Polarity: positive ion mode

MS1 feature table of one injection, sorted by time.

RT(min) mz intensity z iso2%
18.04 138.991 1.9e1 - -
18.04 176.975 1.7e1 - -
18.04 102.013 1.7e1 - -
18.04 146.980 1.5e1 - -
18.04 234.953 7.1e0 - -
18.05 276.894 3.2e1 - -
18.05 437.711 6.1e0 - -
18.05 260.866 2.5e1 - -
18.05 136.459 1.9e1 - -
18.05 409.779 1.3e1 - -
18.07 414.748 1.0e1 - -
18.07 236.947 1.0e1 - -
18.07 148.469 9.1e0 - -
18.09 286.897 1.6e1 - -
18.09 481.716 1.3e1 - -
18.09 595.649 1.0e1 - -
18.09 108.961 7.1e0 - -
18.10 115.967 4.4e1 - -
18.10 146.974 2.0e1 - -
18.10 125.469 1.0e1 - -
18.10 449.793 9.1e0 - -
18.10 288.889 2.6e1 - -
18.10 478.715 1.1e1 - -
18.10 153.950 1.0e1 - -
18.11 131.933 1.4e1 - -
18.11 293.854 1.1e1 - -
18.12 241.882 3.7e1 - -
18.12 509.721 2.5e1 - -
18.12 271.892 1.1e1 - -
18.13 147.971 3.0e1 - -
18.14 109.018 1.1e1 - -
18.14 581.645 9.1e0 - -
18.14 554.705 8.1e0 - -
18.14 568.661 7.1e0 - -
18.14 412.772 6.1e0 - -
18.15 145.937 3.7e1 - -
18.15 217.856 1.9e1 - -
18.15 234.863 6.1e0 - -
18.16 260.876 2.3e1 - -
18.16 112.019 1.8e1 - -
